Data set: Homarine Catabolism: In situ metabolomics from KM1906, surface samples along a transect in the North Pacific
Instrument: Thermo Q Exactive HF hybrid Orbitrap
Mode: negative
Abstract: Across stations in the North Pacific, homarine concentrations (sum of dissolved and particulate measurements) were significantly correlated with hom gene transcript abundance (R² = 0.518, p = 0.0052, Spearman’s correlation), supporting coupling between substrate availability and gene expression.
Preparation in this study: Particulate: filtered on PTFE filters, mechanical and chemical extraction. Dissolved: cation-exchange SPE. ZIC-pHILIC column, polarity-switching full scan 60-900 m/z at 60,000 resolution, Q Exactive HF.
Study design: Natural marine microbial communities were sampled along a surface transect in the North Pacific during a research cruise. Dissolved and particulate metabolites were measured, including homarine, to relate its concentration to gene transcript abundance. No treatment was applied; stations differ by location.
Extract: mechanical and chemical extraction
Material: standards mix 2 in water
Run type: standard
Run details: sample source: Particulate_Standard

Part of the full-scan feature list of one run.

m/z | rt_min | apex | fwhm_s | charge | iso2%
496.005 | 2.20 | 2.5e5 | 5 | - | -
277.068 | 2.20 | 2.2e5 | 5 | - | -
149.000 | 2.20 | 1.8e5 | 5 | - | -
123.081 | 2.20 | 1.4e5 | 4 | - | -
118.917 | 2.20 | 9.3e4 | 38 | - | -
143.071 | 2.22 | 3.3e5 | 6 | - | -
159.066 | 2.22 | 2.2e5 | 4 | - | -
205.071 | 2.22 | 2.2e5 | 22 | - | -
363.043 | 2.22 | 2.0e5 | 5 | - | -
108.044 | 2.22 | 1.3e5 | 6 | - | -
170.996 | 2.22 | 1.1e5 | 26 | - | -
241.073 | 2.22 | 9.7e4 | 5 | - | -
89.023 | 2.23 | 3.0e5 | 6 | - | -
334.115 | 2.23 | 2.2e5 | 5 | - | -
229.072 | 2.23 | 1.8e5 | 4 | - | -
127.076 | 2.23 | 1.8e5 | 7 | - | -
197.012 | 2.23 | 1.6e5 | 4 | - | -
123.044 | 2.23 | 1.3e5 | 7 | - | -
265.148 | 2.23 | 7.4e4 | 16 | - | -
267.973 | 2.25 | 2.8e5 | 4 | - | -
227.065 | 2.25 | 1.8e5 | 45 | - | -
99.044 | 2.25 | 1.4e5 | 9 | - | -
117.018 | 2.25 | 1.0e5 | 56 | - | -
267.120 | 2.26 | 2.9e5 | 7 | - | -
226.106 | 2.26 | 2.6e5 | 4 | - | -
201.040 | 2.26 | 2.3e5 | 4 | - | -
242.098 | 2.26 | 1.9e5 | 5 | - | -
226.093 | 2.26 | 1.2e5 | 8 | - | -
286.022 | 2.26 | 1.2e5 | 4 | - | -
112.998 | 2.28 | 8.1e4 | 7 | - | -
76.990 | 2.28 | 6.7e4 | 6 | - | -
187.097 | 2.29 | 1.2e5 | 25 | - | -
510.095 | 2.29 | 1.0e5 | 6 | - | -
145.086 | 2.29 | 8.9e4 | 6 | - | -
102.055 | 2.31 | 2.3e5 | 42 | - | -
61.001 | 2.31 | 1.9e5 | 26 | - | -
269.014 | 2.32 | 1.8e5 | 11 | - | -
92.024 | 2.32 | 1.6e5 | 17 | - | -
61.998 | 2.32 | 1.6e5 | 70 | - | -
471.943 | 2.32 | 1.5e5 | 9 | - | -
188.093 | 2.32 | 9.2e4 | 22 | - | -
432.118 | 2.32 | 7.8e4 | 4 | - | -
78.973 | 2.32 | 4.9e4 | 6 | - | -
420.102 | 2.34 | 3.8e5 | 16 | - | -
124.011 | 2.34 | 2.7e5 | 17 | - | -
116.933 | 2.34 | 1.8e5 | 15 | - | -
342.088 | 2.34 | 1.3e5 | 23 | - | -
81.952 | 2.34 | 1.2e5 | 21 | - | -
115.003 | 2.34 | 7.6e4 | 6 | - | -
339.904 | 2.35 | 1.5e5 | 18 | - | -
157.011 | 2.35 | 1.0e5 | 17 | - | -
337.907 | 2.37 | 3.3e5 | 16 | - | -
92.049 | 2.37 | 2.4e5 | 108 | - | -
96.984 | 2.37 | 2.4e5 | 215 | - | -
134.960 | 2.37 | 1.8e5 | 13 | - | -
123.901 | 2.37 | 1.1e5 | 19 | - | -
338.092 | 2.38 | 1.1e5 | 20 | - | -
248.080 | 2.38 | 8.5e4 | 7 | - | -
329.091 | 2.38 | 8.0e4 | 8 | - | -
318.064 | 2.40 | 1.1e5 | 15 | - | -
336.063 | 2.40 | 1.0e5 | 15 | - | -
380.065 | 2.41 | 1.4e5 | 22 | - | -
212.017 | 2.41 | 1.2e5 | 66 | - | -
118.058 | 2.41 | 9.4e4 | 5 | - | -
71.013 | 2.41 | 8.2e4 | 45 | - | -
198.954 | 2.41 | 5.7e4 | 6 | - | -
61.018 | 2.43 | 3.6e5 | 5 | - | -
212.240 | 2.43 | 1.6e5 | 22 | - | -
375.955 | 2.43 | 1.5e5 | 22 | - | -
297.086 | 2.43 | 1.5e5 | 13 | - | -
122.939 | 2.43 | 1.3e5 | 17 | - | -
471.943 | 2.43 | 1.1e5 | 18 | - | -
283.638 | 2.43 | 6.1e4 | 10 | - | -
211.278 | 2.44 | 1.5e5 | 22 | - | -
61.115 | 2.44 | 1.2e5 | 57 | - | -
86.024 | 2.44 | 9.5e4 | 34 | - | -
265.148 | 2.44 | 8.7e4 | 40 | - | -
212.235 | 2.46 | 2.8e5 | 12 | - | -
452.932 | 2.46 | 2.4e5 | 25 | - | -
157.050 | 2.46 | 2.2e5 | 25 | - | -
123.082 | 2.46 | 8.9e4 | 12 | - | -
359.078 | 2.46 | 7.2e4 | 14 | - | -
134.894 | 2.46 | 6.3e4 | 5 | - | -
123.909 | 2.46 | 6.2e4 | 17 | - | -
212.132 | 2.47 | 1.3e5 | 93 | - | -
95.028 | 2.47 | 1.0e5 | 25 | - | -
135.035 | 2.49 | 7.0e4 | 44 | - | -
82.029 | 2.49 | 7.0e4 | 7 | - | -
107.035 | 2.50 | 3.2e5 | 30 | - | -
109.040 | 2.50 | 1.9e5 | 14 | - | -
82.040 | 2.50 | 1.1e5 | 9 | - | -
238.128 | 2.50 | 8.4e4 | 9 | - | -
68.013 | 2.50 | 7.1e4 | 9 | - | -
227.062 | 2.52 | 1.0e5 | 6 | - | -
155.946 | 2.53 | 8.5e4 | 33 | - | -
192.911 | 2.53 | 8.1e4 | 13 | - | -
163.004 | 2.55 | 6.8e4 | 12 | - | -
113.060 | 2.58 | 1.7e5 | 56 | - | -
170.996 | 2.58 | 8.2e4 | 14 | - | -
171.066 | 2.58 | 6.8e4 | 12 | - | -
179.997 | 2.59 | 2.1e5 | 37 | - | -
61.001 | 2.59 | 1.8e5 | 4 | - | -
189.077 | 2.59 | 7.7e4 | 23 | - | -
202.050 | 2.59 | 6.0e4 | 8 | - | -
219.175 | 2.61 | 6.6e4 | 17 | - | -
74.993 | 2.62 | 2.4e5 | 41 | - | -
132.056 | 2.62 | 1.5e5 | 5 | - | -
91.029 | 2.62 | 1.4e5 | 13 | - | -
168.050 | 2.62 | 1.3e5 | 66 | - | -
332.059 | 2.62 | 1.2e5 | 22 | - | -
63.961 | 2.62 | 7.7e4 | 64 | - | -
215.083 | 2.62 | 6.4e4 | 13 | - | -
212.235 | 2.65 | 3.2e5 | 10 | - | -
140.967 | 2.65 | 1.2e5 | 5 | - | -
164.035 | 2.65 | 6.7e4 | 6 | - | -
336.063 | 2.65 | 6.0e4 | 5 | - | -
210.932 | 2.67 | 1.0e5 | 22 | - | -
92.024 | 2.67 | 9.0e4 | 6 | - | -
248.766 | 2.67 | 6.2e4 | 6 | - | -
235.953 | 2.68 | 2.2e5 | 20 | - | -
94.931 | 2.70 | 1.4e5 | 9 | - | -
310.902 | 2.70 | 1.1e5 | 24 | - | -
313.931 | 2.70 | 8.6e4 | 16 | - | -
285.271 | 2.70 | 5.7e4 | 5 | - | -
257.239 | 2.70 | 4.5e4 | 7 | - | -
82.040 | 2.71 | 6.8e4 | 6 | - | -
61.017 | 2.73 | 2.9e5 | 9 | - | -
133.991 | 2.73 | 9.6e4 | 17 | - | -
286.912 | 2.73 | 9.3e4 | 12 | - | -
292.192 | 2.73 | 8.0e4 | 59 | - | -
292.892 | 2.74 | 1.0e5 | 10 | - | -
112.998 | 2.74 | 7.2e4 | 17 | - | -
107.049 | 2.76 | 5.8e4 | 7 | - | -
123.865 | 2.76 | 4.9e4 | 10 | - | -
123.911 | 2.77 | 5.3e4 | 11 | - | -
87.008 | 2.79 | 5.2e4 | 5 | - | -
94.962 | 2.79 | 5.1e4 | 7 | - | -
221.154 | 2.80 | 7.1e4 | 15 | - | -
438.058 | 2.83 | 5.6e4 | 6 | - | -
141.055 | 2.85 | 1.5e5 | 35 | - | -
394.908 | 2.85 | 1.4e5 | 23 | - | -
474.287 | 2.85 | 8.8e4 | 28 | - | -
165.019 | 2.85 | 7.0e4 | 14 | - | -
61.036 | 2.85 | 6.3e4 | 8 | - | -
162.950 | 2.87 | 1.8e5 | 17 | - | -
141.967 | 2.90 | 3.5e5 | 19 | - | -
75.008 | 2.90 | 3.3e5 | 47 | - | -
82.960 | 2.90 | 1.1e5 | 19 | - | -
111.044 | 2.90 | 9.5e4 | 24 | - | -
166.050 | 2.93 | 7.7e4 | 5 | - | -
61.001 | 2.94 | 2.3e5 | 52 | - | -
136.991 | 2.94 | 2.1e5 | 21 | - | -
114.935 | 2.94 | 1.8e5 | 10 | - | -
304.927 | 2.94 | 1.2e5 | 16 | - | -
157.975 | 2.94 | 6.0e4 | 7 | - | -
227.061 | 2.96 | 1.4e5 | 15 | - | -
470.888 | 2.96 | 1.1e5 | 16 | - | -
171.102 | 2.96 | 8.0e4 | 30 | - | -
356.049 | 2.96 | 5.9e4 | 16 | - | -
107.049 | 2.96 | 4.7e4 | 7 | - | -
201.113 | 2.97 | 1.0e5 | 47 | - | -
190.050 | 2.97 | 5.2e4 | 7 | - | -
91.029 | 2.99 | 9.2e4 | 8 | - | -
132.056 | 2.99 | 5.5e4 | 11 | - | -
188.093 | 3.00 | 5.1e4 | 7 | - | -
211.912 | 3.03 | 3.4e5 | 6 | - | -
61.017 | 3.03 | 2.3e5 | 6 | - | -
94.931 | 3.03 | 1.1e5 | 6 | - | -
151.039 | 3.03 | 7.5e4 | 7 | - | -
86.024 | 3.03 | 6.6e4 | 9 | - | -
326.188 | 3.03 | 6.1e4 | 13 | - | -
122.975 | 3.03 | 5.3e4 | 14 | - | -
95.028 | 3.05 | 8.2e4 | 13 | - | -
199.007 | 3.06 | 1.0e5 | 5 | - | -
241.218 | 3.06 | 8.5e4 | 57 | - | -
118.917 | 3.06 | 5.8e4 | 11 | - | -
257.925 | 3.08 | 5.8e4 | 14 | - | -
290.039 | 3.11 | 2.5e5 | 13 | - | -
292.892 | 3.11 | 8.0e4 | 29 | - | -
219.175 | 3.11 | 7.7e4 | 15 | - | -
155.946 | 3.12 | 7.1e4 | 14 | - | -
265.148 | 3.14 | 8.4e4 | 14 | - | -
61.027 | 3.14 | 5.3e4 | 5 | - | -
172.040 | 3.15 | 7.7e4 | 22 | - | -
97.028 | 3.15 | 4.7e4 | 4 | - | -
117.018 | 3.17 | 8.7e4 | 45 | - | -
134.972 | 3.17 | 7.4e4 | 45 | - | -
72.992 | 3.17 | 6.8e4 | 8 | - | -
170.082 | 3.17 | 6.4e4 | 21 | - | -
132.031 | 3.17 | 5.7e4 | 4 | - | -
185.045 | 3.18 | 2.5e5 | 53 | - | -
109.040 | 3.18 | 2.0e5 | 4 | - | -
123.055 | 3.18 | 5.6e4 | 9 | - | -
78.966 | 3.20 | 2.7e5 | 75 | - | -
212.876 | 3.20 | 1.2e5 | 104 | - | -
211.278 | 3.20 | 1.2e5 | 90 | - | -
143.071 | 3.20 | 8.6e4 | 27 | - | -
146.024 | 3.20 | 7.8e4 | 56 | - | -
187.061 | 3.20 | 7.5e4 | 5 | - | -
283.638 | 3.20 | 6.9e4 | 46 | - | -
123.915 | 3.20 | 4.6e4 | 5 | - | -
283.630 | 3.21 | 4.9e4 | 13 | - | -
184.039 | 3.23 | 1.5e5 | 16 | - | -
97.065 | 3.23 | 9.6e4 | 31 | - | -
339.904 | 3.23 | 8.3e4 | 24 | - | -
93.017 | 3.23 | 5.8e4 | 13 | - | -
286.912 | 3.24 | 9.0e4 | 26 | - | -
149.059 | 3.26 | 3.1e5 | 24 | - | -
310.902 | 3.26 | 1.1e5 | 36 | - | -
78.034 | 3.26 | 6.3e4 | 12 | - | -
276.932 | 3.27 | 7.1e4 | 32 | - | -
88.039 | 3.27 | 6.8e4 | 9 | - | -
336.899 | 3.29 | 1.7e5 | 40 | - | -
194.939 | 3.29 | 1.4e5 | 29 | - | -
117.928 | 3.29 | 1.2e5 | 27 | - | -
474.286 | 3.29 | 7.5e4 | 16 | - | -
151.039 | 3.29 | 6.0e4 | 12 | - | -
110.975 | 3.30 | 3.2e5 | 14 | - | -
313.931 | 3.30 | 8.9e4 | 33 | - | -
238.128 | 3.30 | 7.5e4 | 14 | - | -
414.876 | 3.30 | 6.1e4 | 10 | - | -
232.925 | 3.31 | 1.9e5 | 29 | - | -
110.032 | 3.31 | 1.3e5 | 7 | - | -
182.996 | 3.31 | 9.2e4 | 23 | - | -
170.996 | 3.31 | 8.6e4 | 36 | - | -
129.055 | 3.33 | 3.0e5 | 46 | - | -
114.935 | 3.33 | 2.2e5 | 34 | - | -
95.028 | 3.33 | 9.9e4 | 7 | - | -
326.188 | 3.33 | 7.9e4 | 5 | - | -
211.058 | 3.34 | 3.2e5 | 23 | - | -
212.236 | 3.34 | 3.0e5 | 5 | - | -
133.038 | 3.34 | 2.8e5 | 22 | - | -
152.038 | 3.34 | 2.0e5 | 22 | - | -
94.931 | 3.34 | 1.3e5 | 7 | - | -
94.029 | 3.34 | 7.2e4 | 43 | - | -
120.056 | 3.34 | 5.8e4 | 4 | - | -
123.901 | 3.34 | 5.6e4 | 6 | - | -
110.032 | 3.36 | 2.2e5 | 16 | - | -
91.029 | 3.36 | 1.5e5 | 8 | - | -
153.117 | 3.36 | 9.0e4 | 7 | - | -
92.024 | 3.36 | 8.4e4 | 13 | - | -
350.861 | 3.36 | 6.9e4 | 8 | - | -
215.082 | 3.36 | 6.5e4 | 24 | - | -
96.008 | 3.36 | 5.5e4 | 8 | - | -
107.035 | 3.37 | 2.5e5 | 6 | - | -
109.040 | 3.37 | 2.4e5 | 6 | - | -
82.953 | 3.39 | 1.1e5 | 5 | - | -
134.972 | 3.39 | 7.6e4 | 7 | - | -
248.766 | 3.40 | 5.9e4 | 6 | - | -
123.008 | 3.40 | 4.6e4 | 9 | - | -
212.240 | 3.42 | 1.9e5 | 7 | - | -
326.985 | 3.42 | 1.2e5 | 14 | - | -
61.001 | 3.45 | 1.7e5 | 21 | - | -
210.932 | 3.45 | 8.2e4 | 31 | - | -
95.984 | 3.45 | 4.7e4 | 6 | - | -
152.011 | 3.47 | 3.8e5 | 21 | - | -
74.993 | 3.47 | 2.1e5 | 18 | - | -
219.175 | 3.47 | 6.3e4 | 7 | - | -
155.946 | 3.47 | 5.5e4 | 8 | - | -
265.148 | 3.48 | 9.4e4 | 11 | - | -
95.013 | 3.48 | 6.0e4 | 8 | - | -
107.049 | 3.48 | 5.1e4 | 6 | - | -
109.040 | 3.51 | 2.6e5 | 5 | - | -
86.024 | 3.51 | 1.1e5 | 12 | - | -
97.028 | 3.51 | 9.7e4 | 21 | - | -
314.934 | 3.53 | 6.8e4 | 5 | - | -
258.067 | 3.56 | 3.6e5 | 11 | - | -
272.077 | 3.56 | 1.1e5 | 25 | - | -
360.099 | 3.56 | 1.1e5 | 17 | - | -
80.011 | 3.56 | 8.5e4 | 37 | - | -
71.049 | 3.56 | 6.9e4 | 10 | - | -
241.065 | 3.57 | 8.5e4 | 28 | - | -
227.060 | 3.59 | 1.3e5 | 8 | - | -
320.085 | 3.59 | 8.8e4 | 20 | - | -
265.158 | 3.59 | 7.5e4 | 21 | - | -
438.917 | 3.60 | 1.7e5 | 23 | - | -
81.952 | 3.60 | 1.3e5 | 20 | - | -
146.024 | 3.60 | 6.0e4 | 12 | - | -
148.988 | 3.63 | 7.8e4 | 18 | - | -
87.008 | 3.63 | 6.7e4 | 45 | - | -
63.961 | 3.63 | 6.7e4 | 31 | - | -
109.995 | 3.65 | 3.2e5 | 15 | - | -
151.039 | 3.65 | 7.0e4 | 9 | - | -
201.113 | 3.65 | 6.9e4 | 4 | - | -
123.923 | 3.65 | 5.7e4 | 4 | - | -
283.962 | 3.66 | 1.8e5 | 19 | - | -
152.038 | 3.68 | 2.3e5 | 10 | - | -
284.958 | 3.68 | 2.3e5 | 18 | - | -
135.043 | 3.68 | 1.6e5 | 34 | - | -
292.192 | 3.68 | 8.5e4 | 20 | - | -
61.018 | 3.69 | 3.4e5 | 9 | - | -
94.931 | 3.69 | 2.0e5 | 8 | - | -
108.935 | 3.69 | 1.9e5 | 11 | - | -
116.049 | 3.69 | 1.3e5 | 17 | - | -
464.913 | 3.69 | 1.2e5 | 14 | - | -
100.970 | 3.69 | 1.1e5 | 11 | - | -
188.035 | 3.69 | 1.1e5 | 5 | - | -
61.970 | 3.69 | 8.3e4 | 10 | - | -
283.638 | 3.69 | 6.7e4 | 19 | - | -
212.235 | 3.71 | 3.5e5 | 13 | - | -
95.028 | 3.71 | 1.3e5 | 10 | - | -
109.055 | 3.71 | 1.3e5 | 10 | - | -
198.954 | 3.71 | 1.1e5 | 48 | - | -
238.039 | 3.71 | 9.4e4 | 11 | - | -
248.766 | 3.71 | 8.6e4 | 13 | - | -
249.178 | 3.71 | 8.3e4 | 5 | - | -
101.076 | 3.71 | 7.3e4 | 11 | - | -
194.939 | 3.71 | 6.4e4 | 8 | - | -
240.982 | 3.72 | 2.7e5 | 20 | - | -
112.022 | 3.72 | 2.0e5 | 21 | - | -
212.018 | 3.74 | 1.1e5 | 17 | - | -
165.019 | 3.74 | 8.6e4 | 15 | - | -
114.935 | 3.75 | 2.1e5 | 23 | - | -
238.128 | 3.75 | 1.0e5 | 26 | - | -
339.904 | 3.77 | 8.1e4 | 25 | - | -
61.027 | 3.77 | 5.8e4 | 12 | - | -
172.040 | 3.79 | 2.1e5 | 32 | - | -
170.996 | 3.79 | 9.8e4 | 13 | - | -
199.007 | 3.79 | 9.2e4 | 13 | - | -
170.027 | 3.79 | 5.3e4 | 6 | - | -
144.045 | 3.80 | 1.2e5 | 34 | - | -
61.998 | 3.82 | 1.6e5 | 18 | - | -
68.013 | 3.82 | 1.3e5 | 7 | - | -
190.050 | 3.83 | 1.3e5 | 37 | - | -
212.133 | 3.83 | 1.0e5 | 19 | - | -
123.926 | 3.83 | 5.8e4 | 12 | - | -
179.997 | 3.85 | 2.1e5 | 29 | - | -
241.218 | 3.85 | 9.7e4 | 16 | - | -
337.331 | 3.85 | 7.9e4 | 71 | - | -
283.638 | 3.85 | 4.8e4 | 7 | - | -
116.050 | 3.86 | 1.8e5 | 23 | - | -
145.050 | 3.86 | 8.0e4 | 27 | - | -
78.966 | 3.88 | 2.5e5 | 120 | - | -
169.098 | 3.88 | 9.1e4 | 16 | - | -
86.024 | 3.88 | 8.5e4 | 8 | - | -
227.057 | 3.89 | 1.8e5 | 23 | - | -
74.993 | 3.91 | 2.6e5 | 16 | - | -
265.158 | 3.91 | 6.9e4 | 23 | - | -
61.017 | 3.92 | 3.0e5 | 5 | - | -
126.829 | 3.92 | 1.8e5 | 13 | - | -
297.153 | 3.92 | 1.3e5 | 117 | - | -
302.867 | 3.92 | 7.0e4 | 6 | - | -
248.080 | 3.94 | 1.1e5 | 52 | - | -
318.738 | 3.94 | 8.9e4 | 11 | - | -
269.249 | 3.95 | 9.0e4 | 47 | - | -
474.286 | 3.95 | 8.9e4 | 16 | - | -
146.024 | 3.95 | 7.9e4 | 8 | - | -
238.128 | 3.95 | 7.2e4 | 13 | - | -
215.838 | 3.98 | 1.3e5 | 28 | - | -
301.870 | 3.98 | 9.3e4 | 18 | - | -
74.032 | 4.00 | 3.0e5 | 32 | - | -
327.907 | 4.00 | 1.2e5 | 11 | - | -
312.871 | 4.01 | 1.7e5 | 14 | - | -
299.875 | 4.01 | 1.5e5 | 8 | - | -
126.978 | 4.01 | 1.2e5 | 12 | - | -
95.028 | 4.01 | 5.1e4 | 7 | - | -
226.830 | 4.03 | 2.6e5 | 18 | - | -
61.115 | 4.03 | 1.3e5 | 23 | - | -
126.877 | 4.05 | 6.4e4 | 9 | - | -
380.714 | 4.06 | 9.4e4 | 13 | - | -
101.077 | 4.08 | 5.3e4 | 6 | - | -
316.739 | 4.09 | 1.9e5 | 25 | - | -
157.011 | 4.09 | 1.3e5 | 69 | - | -
63.991 | 4.09 | 1.0e5 | 17 | - | -
74.992 | 4.12 | 2.2e5 | 4 | - | -
187.999 | 4.14 | 2.9e5 | 30 | - | -
64.000 | 4.14 | 1.2e5 | 69 | - | -
250.996 | 4.14 | 1.0e5 | 16 | - | -
61.036 | 4.14 | 7.5e4 | 10 | - | -
78.973 | 4.14 | 7.2e4 | 7 | - | -
165.019 | 4.14 | 6.4e4 | 6 | - | -
276.932 | 4.14 | 5.9e4 | 9 | - | -
114.935 | 4.15 | 1.5e5 | 8 | - | -
131.070 | 4.17 | 2.6e5 | 42 | - | -
349.875 | 4.17 | 2.0e5 | 10 | - | -
61.998 | 4.17 | 1.3e5 | 5 | - | -
355.026 | 4.17 | 1.2e5 | 27 | - | -
123.860 | 4.17 | 5.9e4 | 5 | - | -
151.039 | 4.18 | 6.7e4 | 15 | - | -
82.040 | 4.23 | 1.3e5 | 5 | - | -
337.331 | 4.23 | 8.4e4 | 6 | - | -
123.055 | 4.23 | 6.8e4 | 9 | - | -
283.638 | 4.23 | 6.6e4 | 20 | - | -
145.050 | 4.24 | 1.1e5 | 9 | - | -
117.018 | 4.24 | 8.1e4 | 12 | - | -
394.002 | 4.26 | 1.6e5 | 16 | - | -
61.998 | 4.28 | 1.5e5 | 5 | - | -
215.083 | 4.28 | 7.5e4 | 10 | - | -
114.935 | 4.31 | 1.8e5 | 6 | - | -
106.980 | 4.31 | 1.2e5 | 33 | - | -
90.970 | 4.31 | 1.1e5 | 34 | - | -
339.904 | 4.31 | 8.3e4 | 5 | - | -
241.218 | 4.31 | 8.2e4 | 11 | - | -
74.993 | 4.32 | 2.1e5 | 33 | - | -
167.017 | 4.32 | 2.0e5 | 30 | - | -
187.097 | 4.32 | 1.1e5 | 14 | - | -
117.091 | 4.34 | 2.0e5 | 31 | - | -
206.163 | 4.34 | 1.4e5 | 77 | - | -
212.132 | 4.34 | 1.3e5 | 36 | - | -
171.102 | 4.34 | 8.0e4 | 14 | - | -
